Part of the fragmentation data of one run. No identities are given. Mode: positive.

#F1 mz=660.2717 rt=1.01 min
246.132 (100)
247.134 (16)
97.028 (16)
264.145 (15)
200.127 (15)
218.140 (12)
152.058 (12)
378.179 (10)
228.123 (8)
112.051 (8)
642.251 (8)
115.041 (7)
304.111 (5)
86.096 (5)
171.079 (4)
229.127 (4)
226.122 (4)
567.159 (4)
306.062 (4)
133.049 (4)
510.214 (4)
159.077 (3)
223.214 (3)
318.118 (3)
631.802 (3)
110.040 (3)
440.026 (3)
471.211 (3)

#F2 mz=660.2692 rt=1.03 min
246.133 (100)
228.123 (22)
218.135 (21)
97.028 (19)
133.050 (16)
115.040 (15)
247.132 (13)
200.128 (13)
378.176 (13)
339.154 (10)
85.029 (9)
157.048 (9)
152.059 (8)
396.187 (8)
411.716 (6)
397.376 (6)
395.113 (6)
114.089 (6)
596.270 (6)
229.072 (6)
132.067 (6)
249.138 (6)
563.293 (6)
642.246 (6)
210.108 (5)
397.653 (5)
612.992 (5)
361.148 (5)

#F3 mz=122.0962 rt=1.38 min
103.054 (100)
105.070 (60)
79.055 (32)
77.039 (23)
105.045 (20)
95.051 (16)
78.042 (8)
104.057 (8)
78.986 (6)

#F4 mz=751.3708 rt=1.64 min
751.373 (100)
301.188 (28)
127.073 (16)
425.440 (14)
476.391 (14)
649.703 (13)
467.476 (13)
533.603 (13)
529.336 (13)
595.678 (12)
156.083 (12)
437.154 (12)
298.046 (11)
465.009 (11)
269.120 (11)
134.054 (11)
136.065 (11)
311.148 (10)
592.220 (10)
534.423 (10)
460.103 (10)
142.108 (9)
510.327 (9)
255.146 (9)
301.115 (9)
719.317 (9)
734.371 (9)
245.173 (9)

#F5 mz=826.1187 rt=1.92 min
622.030 (100)
188.072 (40)
205.099 (13)
623.028 (6)
280.125 (5)
507.085 (5)
527.778 (4)
558.247 (4)
512.725 (4)
568.119 (4)
469.180 (3)
540.001 (3)
214.056 (3)
207.072 (3)
666.592 (3)
206.098 (3)
226.976 (3)
355.067 (3)
412.156 (3)
451.002 (3)
146.063 (3)
127.086 (3)
433.986 (3)
625.044 (3)
244.119 (3)
546.916 (3)
315.121 (3)
622.940 (3)

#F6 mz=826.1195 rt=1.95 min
622.030 (100)
188.071 (32)
205.097 (22)
623.029 (11)
146.060 (6)
87.078 (3)
539.438 (3)
540.006 (3)
170.069 (3)
642.972 (3)
506.784 (3)
371.120 (3)
558.034 (2)
132.083 (2)
206.095 (2)
138.054 (2)
480.938 (2)
331.953 (2)
552.453 (2)
726.076 (2)
160.090 (2)
476.138 (2)
611.967 (2)
644.009 (2)
324.235 (2)
621.943 (2)
189.072 (2)
648.995 (2)

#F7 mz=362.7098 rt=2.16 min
143.120 (100)
127.085 (97)
171.110 (82)
312.167 (76)
255.144 (62)
175.119 (51)
129.100 (48)
249.147 (41)
155.081 (38)
329.188 (37)
208.107 (36)
84.083 (32)
114.101 (31)
228.130 (31)
111.072 (29)
144.120 (26)
167.075 (26)
215.113 (26)
329.165 (26)
152.054 (25)
157.098 (25)
297.042 (24)
128.100 (24)
127.050 (23)
153.066 (22)
203.101 (22)
190.066 (21)
211.119 (21)

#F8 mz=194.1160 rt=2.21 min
135.044 (100)
107.050 (65)
98.064 (12)
194.119 (10)
136.048 (6)
120.038 (5)
128.052 (4)
99.009 (4)
161.910 (4)
162.086 (4)
116.971 (4)
113.986 (4)
91.054 (3)
108.052 (3)
122.098 (3)
77.040 (3)
79.052 (3)
154.073 (3)
147.116 (3)
118.943 (3)
150.090 (3)
151.090 (3)
185.018 (3)
133.065 (2)
136.919 (2)
105.071 (2)
137.043 (2)

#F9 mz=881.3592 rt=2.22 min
881.359 (100)
788.323 (59)
444.164 (39)
787.828 (36)
659.766 (31)
788.825 (30)
258.104 (29)
681.613 (26)
511.256 (25)
86.061 (25)
627.282 (24)
580.730 (22)
541.221 (21)
743.841 (20)
765.809 (20)
808.347 (20)
261.150 (19)
789.339 (18)
597.273 (18)
819.591 (16)
187.072 (16)
503.173 (16)
806.853 (15)
864.449 (15)
136.062 (15)
666.291 (15)
781.371 (15)
568.805 (15)

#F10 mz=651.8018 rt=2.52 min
260.124 (100)
244.128 (60)
171.075 (23)
86.060 (18)
577.263 (17)
261.124 (13)
310.210 (13)
440.254 (12)
409.284 (11)
355.191 (11)
147.077 (10)
230.112 (10)
197.129 (10)
290.151 (9)
169.131 (9)
86.098 (8)
120.079 (8)
527.243 (8)
245.133 (7)
649.360 (7)
648.286 (7)
256.167 (7)
242.119 (6)
262.131 (6)
441.252 (6)
499.242 (5)
517.239 (5)
412.220 (5)

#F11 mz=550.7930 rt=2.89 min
230.111 (100)
136.076 (42)
337.229 (27)
217.134 (22)
86.097 (19)
252.129 (18)
365.223 (17)
399.206 (17)
211.153 (16)
227.178 (15)
531.266 (14)
184.162 (13)
213.087 (13)
371.177 (13)
155.081 (13)
438.212 (13)
417.219 (12)
185.055 (12)
470.316 (12)
529.201 (12)
225.091 (11)
382.244 (11)
548.790 (11)
478.242 (11)
239.114 (11)
232.070 (10)
494.291 (10)
510.260 (10)

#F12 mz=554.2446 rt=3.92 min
554.247 (100)
536.237 (28)
537.240 (11)
518.231 (4)
522.260 (3)
448.956 (3)
519.223 (3)
244.903 (3)
120.083 (3)
236.146 (3)
356.919 (3)
150.895 (2)
154.946 (2)
266.903 (2)
552.314 (2)
410.850 (2)
316.872 (2)
128.935 (2)
226.097 (2)
214.912 (2)
418.974 (2)
538.230 (2)
550.447 (2)
208.934 (2)
501.218 (2)
190.090 (2)
288.922 (2)
382.836 (2)

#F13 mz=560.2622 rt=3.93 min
560.262 (100)
337.255 (4)
558.238 (3)
506.237 (3)
524.210 (2)
554.254 (2)
520.218 (2)
376.989 (2)
223.997 (2)
393.178 (2)
464.803 (2)
557.233 (2)
288.911 (2)
532.943 (2)
328.212 (2)
339.172 (2)
408.066 (2)
540.169 (2)
555.255 (2)
178.135 (2)
199.139 (2)
285.172 (2)
366.834 (2)
86.095 (2)
474.973 (2)
90.977 (2)
315.035 (2)
426.792 (2)

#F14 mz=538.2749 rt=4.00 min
148.005 (100)
484.249 (71)
502.257 (49)
413.271 (44)
414.273 (35)
395.258 (33)
520.259 (20)
429.249 (14)
147.978 (13)
538.281 (13)
522.266 (12)
343.926 (12)
467.239 (11)
486.234 (11)
520.306 (11)
455.779 (11)
485.243 (10)
503.238 (10)
236.132 (10)
296.088 (10)
519.075 (10)
324.897 (9)
332.930 (9)
377.246 (9)
319.245 (9)
338.258 (9)
341.255 (9)
415.273 (9)

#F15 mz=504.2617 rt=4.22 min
504.264 (100)
378.874 (10)
472.931 (10)
240.161 (9)
172.953 (9)
488.262 (9)
341.254 (8)
389.909 (7)
262.955 (7)
428.206 (7)
234.923 (7)
310.913 (7)
450.159 (7)
442.259 (6)
152.105 (6)
396.958 (6)
244.879 (6)
269.145 (6)
128.950 (5)
412.916 (5)
486.257 (5)
322.874 (5)
381.140 (5)
186.103 (5)
416.747 (4)
446.246 (4)
315.969 (4)
408.805 (4)

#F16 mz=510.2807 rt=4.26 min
510.282 (100)
269.953 (8)
427.068 (8)
495.244 (7)
168.938 (7)
175.034 (7)
365.784 (7)
84.082 (7)
467.236 (7)
180.880 (6)
210.968 (6)
259.039 (6)
508.186 (6)
120.067 (5)
288.943 (5)
364.075 (5)
435.179 (5)
358.969 (5)
440.265 (5)
256.111 (5)
474.818 (5)
508.253 (4)
308.994 (4)
340.881 (4)
473.271 (4)
474.265 (4)
128.953 (3)
249.198 (3)

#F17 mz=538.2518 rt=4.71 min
538.249 (100)
520.249 (44)
502.238 (30)
336.793 (16)
521.233 (15)
128.953 (15)
362.892 (14)
224.950 (12)
358.084 (11)
213.161 (11)
451.236 (11)
322.879 (10)
383.870 (9)
336.889 (9)
441.034 (9)
158.964 (8)
350.863 (8)
341.104 (8)
399.974 (7)
523.577 (7)
438.095 (7)
481.250 (6)
535.240 (6)
524.239 (5)

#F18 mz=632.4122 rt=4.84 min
355.263 (100)
356.268 (25)
431.276 (22)
465.253 (22)
373.275 (19)
447.242 (14)
466.257 (8)
483.261 (7)
374.278 (7)
448.244 (6)
432.281 (5)
245.153 (4)
357.270 (4)
337.251 (3)
428.264 (3)
410.261 (2)
227.148 (2)
428.769 (2)
419.760 (2)
484.269 (2)
259.172 (2)
401.755 (2)
433.286 (2)
429.226 (2)
437.779 (2)
313.217 (2)
135.117 (2)
449.289 (1)

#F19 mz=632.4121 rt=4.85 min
355.263 (100)
356.267 (29)
465.252 (27)
431.276 (24)
373.273 (21)
447.241 (16)
432.278 (7)
337.251 (7)
483.264 (6)
466.251 (6)
448.248 (5)
357.268 (5)
374.280 (4)
245.152 (4)
338.253 (3)
410.258 (3)
319.241 (3)
449.277 (3)
433.280 (2)
159.117 (2)
419.265 (2)
145.101 (2)
419.768 (2)
484.269 (2)
429.220 (2)
227.140 (1)
437.772 (1)
223.141 (1)

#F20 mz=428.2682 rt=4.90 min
355.263 (100)
356.266 (30)
373.272 (5)
213.165 (5)
411.219 (5)
357.271 (4)
245.151 (4)
159.115 (3)
337.249 (3)
145.102 (3)
261.190 (2)
107.085 (2)
147.115 (2)
255.207 (2)
259.172 (2)
227.181 (2)
225.163 (2)
199.148 (2)
319.246 (2)
254.204 (2)
393.212 (2)
215.177 (1)
227.143 (1)
201.161 (1)
135.115 (1)
161.131 (1)
185.129 (1)
196.139 (1)

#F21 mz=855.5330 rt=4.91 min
855.529 (100)
465.252 (43)
447.247 (43)
453.261 (26)
431.280 (26)
414.299 (14)
466.256 (13)
448.241 (12)
136.077 (9)
86.100 (7)
367.229 (7)
521.244 (7)
432.329 (6)
217.130 (5)
483.262 (5)
245.134 (5)
651.427 (5)
407.692 (5)
355.260 (4)
199.147 (4)
431.237 (4)
689.909 (4)
356.273 (4)
470.255 (4)
851.438 (4)
120.078 (4)
432.282 (4)
481.244 (4)

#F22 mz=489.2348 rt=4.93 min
465.251 (100)
447.241 (99)
431.276 (72)
453.254 (68)
429.229 (54)
432.279 (33)
80.948 (26)
433.242 (20)
135.007 (19)
458.243 (19)
254.201 (17)
435.247 (17)
483.275 (17)
179.038 (17)
82.945 (16)
201.133 (16)
199.144 (13)
245.089 (13)
255.218 (13)
418.242 (13)
91.029 (12)
319.240 (12)
447.730 (12)
147.119 (11)
434.296 (11)
300.915 (11)
355.258 (11)
356.966 (11)

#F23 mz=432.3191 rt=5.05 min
168.941 (100)
128.951 (78)
109.104 (66)
243.179 (57)
218.998 (51)
175.154 (46)
254.937 (45)
120.986 (44)
159.114 (44)
174.972 (44)
108.090 (43)
356.079 (43)
165.125 (40)
217.159 (40)
188.913 (39)
254.100 (37)
189.171 (36)
142.086 (35)
280.841 (34)
340.268 (34)
107.088 (33)
123.115 (33)
215.153 (33)
269.099 (32)
415.307 (32)
406.216 (31)
414.303 (31)
339.254 (30)

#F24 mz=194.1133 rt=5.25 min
135.045 (100)
107.048 (27)
154.075 (5)
129.073 (4)
93.042 (4)
187.064 (4)
136.044 (4)
169.029 (4)
108.054 (4)
152.094 (3)

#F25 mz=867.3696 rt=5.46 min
453.170 (100)
226.953 (17)
454.163 (15)
86.098 (15)
110.071 (12)
183.150 (12)
200.950 (11)
437.097 (11)
437.192 (11)
616.344 (9)
157.990 (9)
455.156 (9)
136.078 (8)
481.239 (8)
84.043 (8)
454.200 (8)
585.341 (8)
782.749 (8)
126.049 (8)
388.213 (8)
284.166 (7)
708.883 (7)
694.821 (7)
158.968 (7)
199.066 (7)
449.249 (7)
404.914 (7)
571.354 (7)

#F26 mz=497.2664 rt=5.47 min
437.195 (100)
83.062 (27)
471.160 (15)
90.979 (15)
378.844 (14)
128.954 (13)
309.209 (11)
438.194 (9)
109.066 (9)
158.959 (8)
316.896 (8)
251.062 (8)
205.193 (8)
185.011 (7)
164.937 (7)
226.968 (7)
226.951 (6)
246.896 (6)
259.064 (6)
277.076 (6)
277.053 (6)
209.020 (5)
191.015 (5)
269.137 (5)
117.069 (5)
401.856 (5)
244.096 (5)
246.921 (5)

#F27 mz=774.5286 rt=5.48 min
437.197 (100)
438.199 (49)
439.213 (19)
97.068 (10)
355.939 (9)
771.847 (9)
219.118 (9)
534.034 (9)
448.187 (8)
450.861 (8)
488.078 (8)
532.924 (8)
101.070 (7)
319.156 (7)
439.308 (7)
420.831 (7)
612.729 (7)
283.190 (6)
370.848 (6)
540.913 (6)
75.922 (6)
455.263 (6)
569.718 (6)
368.822 (6)
364.170 (6)
430.927 (6)
568.718 (6)
158.963 (6)

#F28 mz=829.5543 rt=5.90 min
437.263 (100)
438.268 (31)
437.195 (29)
415.283 (13)
829.559 (9)
438.194 (8)
757.514 (3)
455.283 (3)
433.290 (3)
435.243 (3)
439.274 (2)
416.296 (2)
825.554 (2)
417.282 (2)
432.230 (2)
456.267 (2)
164.150 (2)
682.446 (2)
143.120 (2)
617.360 (2)
825.515 (2)
633.428 (1)
827.541 (1)
758.526 (1)
337.250 (1)
479.317 (1)
636.405 (1)
826.508 (1)

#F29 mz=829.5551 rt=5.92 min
437.263 (100)
437.194 (29)
438.266 (22)
415.286 (8)
438.193 (7)
829.552 (5)
455.271 (4)
439.270 (3)
357.283 (3)
450.261 (2)
456.273 (2)
775.521 (2)
757.523 (2)
433.290 (2)
161.127 (2)
617.369 (1)
451.265 (1)
416.289 (1)
435.890 (1)
758.532 (1)
433.231 (1)
340.267 (1)
520.815 (1)
201.162 (1)

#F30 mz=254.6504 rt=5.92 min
225.133 (100)
170.078 (34)
216.130 (26)
198.117 (26)
83.087 (23)
157.071 (21)
217.078 (16)
109.105 (16)
148.063 (14)
184.095 (14)
249.108 (13)
110.038 (12)
239.099 (11)
114.033 (10)
251.094 (10)
119.047 (10)
197.098 (9)
160.089 (9)
234.140 (9)
187.099 (8)
188.104 (8)
197.049 (8)
209.043 (8)
121.100 (7)
93.071 (7)
132.045 (7)
175.147 (7)
180.033 (7)

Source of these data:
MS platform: maXis
This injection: medium: fecal culture medium with bile salts; run type: medium control; time: 72 h anaerobic incubation; strain: Propionibacterium acnes HL038PA1; extract: methanol; method: polar C18 reverse phase, positive ESI, maXis Q-ToF
Project: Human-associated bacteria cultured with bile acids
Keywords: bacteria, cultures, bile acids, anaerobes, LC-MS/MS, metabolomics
